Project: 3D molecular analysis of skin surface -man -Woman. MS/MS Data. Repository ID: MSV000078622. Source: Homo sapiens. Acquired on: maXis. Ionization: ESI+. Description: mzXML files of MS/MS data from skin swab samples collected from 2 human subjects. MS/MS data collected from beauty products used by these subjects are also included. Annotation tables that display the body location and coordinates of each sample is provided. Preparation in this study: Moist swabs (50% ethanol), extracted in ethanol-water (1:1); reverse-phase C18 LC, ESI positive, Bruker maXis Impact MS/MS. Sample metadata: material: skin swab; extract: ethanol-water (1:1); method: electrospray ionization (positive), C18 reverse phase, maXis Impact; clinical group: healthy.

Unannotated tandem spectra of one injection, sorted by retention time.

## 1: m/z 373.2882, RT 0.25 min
98.936 435
110.004 427
138.013 453
160.049 427
165.903 435
169.993 521
177.946 435
197.981 999
215.901 453
310.783 453
315.847 581
327.954 666
332.819 683
334.928 453
365.005 461
365.355 512
370.917 444
370.956 461

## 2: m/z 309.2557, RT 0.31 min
81.954 73
92.065 81
117.845 85
130.046 115
130.999 119
132.101 120
136.077 213
160.134 999
161.100 78
165.055 98
173.015 126
182.081 395
198.997 78
219.015 427
220.036 92
237.025 112
261.039 77
285.112 78

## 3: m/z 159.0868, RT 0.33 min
97.967 745
100.076 762
103.040 864
113.027 220
113.076 559
114.056 864
114.073 559
115.059 914
116.987 745
127.834 626
139.076 644
141.071 898
141.092 593
142.049 999
142.130 457
146.996 593
157.085 762

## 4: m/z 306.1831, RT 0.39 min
115.062 305
128.941 255
147.076 274
149.079 267
157.060 286
160.130 261
175.074 999
188.972 318
218.068 299
219.136 719
225.109 286
234.040 318
259.049 363
259.972 293
262.790 439
265.929 280
301.998 401
306.180 274

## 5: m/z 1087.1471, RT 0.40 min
146.078 163
153.164 175
166.093 200
175.119 200
218.129 175
247.120 175
291.165 163
411.969 159
658.420 232
679.725 175
683.924 273
712.268 159
828.788 167
889.383 171
912.650 208
922.015 999
922.827 163
922.999 391

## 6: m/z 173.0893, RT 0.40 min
83.929 518
86.953 614
94.063 578
110.979 421
112.078 470
115.040 722
127.138 433
129.983 505
130.083 373
133.011 470
138.151 602
150.013 626
155.102 493
156.092 578
157.085 481
159.077 999
171.046 541
171.064 241

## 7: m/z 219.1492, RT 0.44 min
97.041 166
103.058 184
114.861 211
120.952 184
132.101 206
132.119 273
142.094 206
142.987 224
162.065 202
175.963 202
176.119 363
182.071 229
185.092 166
194.131 220
197.053 237
201.120 188
217.106 999
217.152 340

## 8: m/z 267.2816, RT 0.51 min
92.893 469
130.999 541
133.092 573
147.999 479
149.096 520
154.042 510
162.022 760
174.993 552
175.046 593
191.090 479
197.033 500
205.015 479
207.141 583
209.113 500
227.090 489
228.057 562
249.026 510
265.143 999

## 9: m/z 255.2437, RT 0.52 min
75.971 354
104.878 454
111.079 354
125.095 463
129.992 336
131.001 354
135.115 418
143.106 400
156.007 672
181.154 381
207.938 345
209.122 400
213.002 336
219.021 345
219.214 799
237.225 999
244.011 436
253.157 354

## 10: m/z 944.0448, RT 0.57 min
112.899 592
180.894 740
223.137 684
336.202 906
365.111 832
399.098 629
421.868 851
428.726 592
525.799 666
593.927 869
632.965 574
700.058 648
712.025 703
760.806 684
761.492 999
769.145 814
844.874 666
865.902 536

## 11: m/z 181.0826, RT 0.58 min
97.969 602
108.047 684
110.073 520
117.032 287
123.118 452
136.077 465
141.963 671
152.073 506
159.969 506
165.057 999
179.071 397

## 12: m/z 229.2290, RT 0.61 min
95.015 624
96.058 796
106.893 952
107.089 999
113.939 733
115.936 687
116.071 843
120.089 687
124.973 733
128.946 609
132.959 624
138.074 827
168.973 890
186.040 640
186.956 702
189.953 687
191.137 671
193.128 640

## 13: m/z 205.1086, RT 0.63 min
100.930 54
103.054 52
114.057 59
118.068 100
132.103 53
141.038 61
143.065 66
144.084 106
144.986 53
146.060 207
160.092 61
162.083 65
168.151 67
177.068 54
185.088 71
185.904 62
188.071 999
189.072 277

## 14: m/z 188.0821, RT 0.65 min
91.059 529
110.974 485
115.054 999
116.061 690
118.065 690
120.072 587
128.953 382
138.919 661
140.988 602
142.063 485
143.074 749
143.116 675
145.101 470
146.058 779
147.061 441
149.967 514
163.963 470
169.122 529

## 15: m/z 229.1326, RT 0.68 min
109.102 555
129.958 666
145.927 666
149.130 648
151.036 721
158.961 999
163.943 777
183.108 962
185.159 278
185.855 943
186.954 758
189.953 999
190.961 796
200.011 833
209.081 777
209.194 833
227.076 721
227.133 943

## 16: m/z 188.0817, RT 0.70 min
90.070 325
115.058 531
116.059 256
117.058 281
118.065 999
119.066 281
140.986 300
142.064 262
143.078 293
144.039 262
144.072 362
146.059 581
148.067 262
149.967 262
151.982 262
160.072 256
170.058 287
171.111 262

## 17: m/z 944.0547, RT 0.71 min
188.070 457
225.073 714
227.084 428
283.149 599
317.853 585
362.999 757
413.866 385
520.941 628
536.720 400
562.033 514
607.992 628
740.506 999
745.812 428
755.512 457
850.592 443
850.888 443
851.109 871
890.998 428

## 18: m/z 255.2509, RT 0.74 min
94.051 739
125.095 699
137.047 959
153.125 819
177.169 759
194.056 859
195.088 799
221.011 320
237.220 839
239.063 999
245.107 839

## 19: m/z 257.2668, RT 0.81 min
105.072 170
107.085 471
133.108 716
152.967 942
166.979 772
184.921 716
186.931 867
197.112 207
208.248 113
214.926 999
223.054 207
239.204 772
255.120 678
255.216 678
255.239 999

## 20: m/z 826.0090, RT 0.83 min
205.098 603
303.130 717
356.800 490
421.684 453
428.821 641
499.482 660
526.251 453
550.958 697
582.829 999
621.020 792
651.072 905
677.760 509
679.844 773
712.949 584
740.945 980
747.580 622
789.052 396
795.915 434

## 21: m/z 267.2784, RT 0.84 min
99.041 809
110.075 809
117.062 904
119.974 968
132.006 983
151.149 793
171.119 777
174.993 809
177.011 809
179.076 872
191.065 840
194.933 824
205.100 840
215.060 904
219.012 904
221.138 793
229.226 888
251.204 999

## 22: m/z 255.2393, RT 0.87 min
89.063 430
103.072 486
137.135 486
139.113 467
153.135 430
166.034 486
166.089 999
174.991 448
183.042 532
183.109 504
185.988 401
194.111 607
195.172 486
212.105 420
219.218 439
229.224 430
236.152 439
238.233 392

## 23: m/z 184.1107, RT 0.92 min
79.035 493
93.054 547
93.077 561
97.973 451
112.954 711
113.961 794
123.082 506
130.067 233
141.960 602
142.120 561
142.964 520
163.938 424
164.083 479
165.053 999
167.929 315
169.089 643

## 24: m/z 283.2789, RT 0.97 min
165.012 702
179.135 671
183.112 687
193.197 749
205.107 687
207.109 640
207.172 671
215.113 999
223.105 749
225.118 624
245.228 749
246.073 859
263.097 749
264.095 765
264.251 609
265.174 734
265.245 734
281.110 702

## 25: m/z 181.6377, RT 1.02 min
99.912 716
105.059 816
120.048 683
130.053 999
141.966 783
156.114 966
159.029 899
159.967 616
165.061 983
167.993 799
169.076 616
170.970 749
171.095 816

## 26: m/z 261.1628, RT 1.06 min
132.099 779
134.014 610
203.025 508
213.092 728
232.032 677
241.172 626
243.030 593
245.072 728
245.134 999
246.095 643
259.167 542

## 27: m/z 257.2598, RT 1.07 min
103.074 999
115.081 500
115.857 49
121.103 509
181.081 362
195.929 333
223.131 450
233.133 598
238.137 245
239.152 470
255.245 460

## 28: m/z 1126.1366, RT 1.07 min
128.113 236
188.067 430
193.103 274
203.136 226
205.098 999
227.072 199
661.957 215
739.391 204
753.035 215
785.918 258
792.868 274
862.882 215
871.596 274
873.578 231
890.588 247
922.008 435
1040.083 204
1126.132 295

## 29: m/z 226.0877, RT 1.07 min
91.055 771
118.089 683
135.002 666
137.072 701
158.989 999
166.139 754
170.172 175
178.094 911
183.114 771
184.926 666
185.988 754
186.953 789
191.183 666
197.111 964
201.972 719
211.103 824
224.160 771

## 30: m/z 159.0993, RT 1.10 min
97.965 337
117.931 467
117.998 152
138.010 348
141.904 119
141.960 423
157.084 999
159.102 565
